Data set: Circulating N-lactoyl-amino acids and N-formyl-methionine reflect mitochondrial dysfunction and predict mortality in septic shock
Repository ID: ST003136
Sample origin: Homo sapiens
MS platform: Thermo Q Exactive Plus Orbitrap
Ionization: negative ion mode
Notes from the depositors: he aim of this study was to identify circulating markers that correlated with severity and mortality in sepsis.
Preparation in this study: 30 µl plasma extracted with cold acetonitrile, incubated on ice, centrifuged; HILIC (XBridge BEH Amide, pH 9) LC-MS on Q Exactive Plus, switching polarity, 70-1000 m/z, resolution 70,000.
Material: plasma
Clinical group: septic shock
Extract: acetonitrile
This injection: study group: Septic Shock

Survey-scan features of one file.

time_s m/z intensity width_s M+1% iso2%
339 91.030 2.2e5 21 - -
339 196.926 1.9e5 13 - -
339 296.978 1.5e5 5 - -
339 314.005 1.4e5 5 - -
339 416.073 1.4e5 5 - -
339 269.088 1.0e5 8 - -
339 244.059 9.9e4 6 - -
339 92.026 8.2e4 9 - -
339 106.041 6.6e4 7 - -
339 432.815 6.4e4 6 - -
339 230.007 6.3e4 5 - -
339 150.056 6.0e4 9 - -
340 101.061 9.3e5 7 - -
340 156.007 9.0e5 5 - -
340 218.007 8.3e5 5 - -
340 174.017 6.4e5 5 - -
340 116.960 3.6e5 8 - -
340 105.019 3.2e5 7 - -
340 197.033 3.1e5 5 - -
340 160.949 2.5e5 8 - -
340 159.066 2.5e5 6 - -
340 93.010 1.4e5 9 - -
340 155.012 1.3e5 5 - -
340 303.131 1.2e5 5 - -
340 72.970 1.0e5 6 - -
340 283.264 8.9e4 29 - -
340 102.020 6.2e4 7 - -
340 87.020 5.5e4 5 - -
340 122.036 3.9e4 6 - -
342 117.019 5.1e5 7 - -
342 99.009 1.9e5 8 - -
342 112.040 1.3e5 14 - -
342 103.004 1.1e5 5 - -
342 175.025 5.3e4 6 - -
343 132.067 7.5e5 3 - -
343 336.971 6.6e5 5 - -
344 524.996 4.7e5 13 - -
344 426.961 4.1e5 7 - -
344 302.122 2.1e5 6 - -
345 442.993 6.4e5 6 - -
345 590.968 5.4e5 9 - -
345 106.986 4.8e5 5 - -
345 508.964 4.1e5 7 - -
345 360.026 3.9e5 5 - -
345 813.016 3.8e5 7 - -
345 196.020 3.8e5 7 - -
345 334.049 3.5e5 8 - -
345 252.046 3.5e5 8 - -
345 255.056 3.2e5 6 - -
345 198.027 2.6e5 6 - -
345 141.047 2.2e5 25 - -
346 566.043 9.1e5 5 - -
346 568.049 8.6e5 6 - -
346 648.046 6.8e5 6 - -
346 650.053 6.1e5 5 - -
346 171.028 4.7e5 15 - -
346 730.049 4.7e5 5 - -
346 732.056 3.6e5 6 - -
346 140.971 3.0e5 14 - -
346 174.037 2.4e5 18 - -
346 362.033 2.3e5 5 - -
346 732.016 2.0e5 9 - -
346 741.005 2.0e5 8 - -
347 141.004 8.3e5 11 - -
347 140.992 6.6e5 16 - -
347 223.005 3.8e5 7 - -
347 118.969 2.8e5 15 - -
347 97.027 2.8e5 9 - -
347 280.979 2.8e5 7 - -
347 79.450 1.9e5 21 - -
347 305.084 1.7e5 7 - -
347 628.477 1.5e5 6 - -
348 73.030 5.8e5 70 - -
348 116.972 5.7e5 8 - -
348 537.016 4.5e5 31 - -
348 223.035 4.3e5 31 - -
348 850.022 3.3e5 14 - -
348 780.502 1.9e5 6 - -
350 70.340 8.2e5 17 - -
350 387.006 7.0e5 13 - -
350 469.064 6.0e5 28 - -
350 534.017 6.0e5 16 - -
350 832.985 5.4e5 8 - -
350 698.500 5.2e5 7 - -
350 305.000 4.9e5 32 - -
350 904.009 4.5e5 16 - -
350 76.257 4.5e5 31 - -
350 79.451 4.3e5 14 - -
350 686.017 3.9e5 9 - -
350 944.005 3.8e5 5 - -
350 739.501 3.7e5 7 - -
350 469.001 3.6e5 13 - -
350 96.759 2.9e5 31 - -
350 619.019 2.8e5 30 - -
350 669.479 2.8e5 8 - -
350 932.027 2.5e5 9 - -
350 305.057 2.1e5 5 - -
350 673.027 1.9e5 14 - -
350 545.972 1.6e5 9 - -
350 691.193 1.6e5 11 - -
